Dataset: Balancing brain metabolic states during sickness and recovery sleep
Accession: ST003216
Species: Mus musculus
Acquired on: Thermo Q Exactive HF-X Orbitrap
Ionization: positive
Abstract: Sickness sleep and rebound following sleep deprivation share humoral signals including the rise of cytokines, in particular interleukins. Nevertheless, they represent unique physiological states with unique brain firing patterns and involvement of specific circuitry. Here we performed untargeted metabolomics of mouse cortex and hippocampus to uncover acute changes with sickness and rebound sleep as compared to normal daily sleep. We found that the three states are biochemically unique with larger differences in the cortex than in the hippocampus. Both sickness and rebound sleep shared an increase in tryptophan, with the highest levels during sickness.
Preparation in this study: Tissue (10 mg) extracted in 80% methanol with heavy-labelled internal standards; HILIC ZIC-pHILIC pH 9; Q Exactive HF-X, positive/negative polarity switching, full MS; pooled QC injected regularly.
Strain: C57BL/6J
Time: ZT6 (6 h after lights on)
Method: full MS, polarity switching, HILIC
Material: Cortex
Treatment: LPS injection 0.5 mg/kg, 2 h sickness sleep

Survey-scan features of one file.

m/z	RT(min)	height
85.0758	0.08	1.3e6
112.0867	0.12	6.5e5
118.0860	0.19	4.2e6
85.0758	0.19	2.3e6
103.0864	0.19	9.1e5
98.0711	0.19	8.5e5
114.0660	0.23	3.7e6
85.0758	0.29	5.1e5
114.0660	0.36	3.8e6
239.1383	0.40	4.5e6
132.1016	0.44	1.5e6
194.0841	0.46	4.6e6
124.0965	0.46	1.5e6
194.0842	0.52	4.8e6
98.0711	0.59	1.5e6
112.0867	0.59	8.0e5
140.0816	0.59	5.4e5
84.0555	0.59	4.7e5
137.0820	0.59	4.4e5
125.0820	0.59	3.1e5
132.1017	0.61	1.5e6
73.0758	0.61	2.7e5
85.0759	0.63	9.7e5
103.0864	0.63	3.0e5
86.0598	0.65	1.1e6
239.1384	0.82	4.8e6
118.0860	0.82	4.1e6
212.0978	0.84	8.5e5
212.1017	0.84	2.9e5
212.0884	0.86	3.0e5
85.0758	0.93	1.5e6
194.0842	0.99	5.0e6
239.1384	0.99	4.9e6
98.0710	1.03	1.6e6
85.0758	1.03	1.4e6
112.0866	1.03	1.4e6
110.0710	1.03	1.0e6
97.0758	1.03	7.0e5
122.0710	1.03	6.6e5
137.0818	1.03	4.3e5
136.0866	1.03	4.1e5
109.0758	1.03	3.7e5
118.0859	1.05	3.9e6
212.0899	1.18	3.4e5
194.0842	1.20	5.7e6
239.1384	1.20	5.0e6
323.5269	1.20	4.2e5
484.7869	1.20	3.5e5
212.0888	1.20	3.0e5
766.5570	1.22	4.4e5
419.2334	1.22	4.1e5
359.7325	1.22	3.6e5
475.2959	1.24	2.6e6
884.5411	1.24	1.5e6
577.5175	1.24	1.4e6
492.3224	1.24	1.2e6
491.7945	1.24	9.3e5
384.5809	1.24	9.2e5
328.1987	1.24	8.1e5
288.6875	1.24	4.0e5
359.4817	1.24	3.4e5
350.2057	1.26	3.4e6
551.3329	1.26	3.1e6
263.0073	1.26	3.1e6
434.7789	1.26	2.3e6
290.1884	1.26	2.2e6
599.5018	1.26	2.0e6
788.5416	1.26	1.4e6
834.5256	1.26	9.0e5
332.1836	1.26	8.8e5
880.5100	1.26	8.6e5
812.5415	1.26	6.2e5
540.4245	1.26	6.1e5
343.6997	1.26	5.1e5
244.9969	1.26	4.6e5
902.5729	1.26	4.5e5
568.4557	1.26	4.2e5
688.4974	1.26	3.9e5
710.3175	1.26	3.7e5
460.2924	1.26	3.3e5
576.3664	1.26	3.3e5
860.5400	1.26	3.2e5
603.5330	1.26	3.1e5
618.3512	1.26	2.9e5
478.9735	1.26	2.9e5
627.5332	1.27	3.2e6
532.3150	1.27	1.8e6
625.5175	1.27	1.3e6
904.5886	1.27	1.0e6
517.3042	1.27	8.4e5
790.5576	1.27	6.0e5
762.5257	1.27	5.1e5
352.2966	1.27	4.7e5
876.5570	1.27	4.5e5
92.9474	1.27	4.2e5
887.5625	1.27	4.0e5
699.4044	1.27	3.7e5
518.4038	1.27	3.5e5
859.5300	1.27	3.3e5
469.3277	1.27	3.0e5
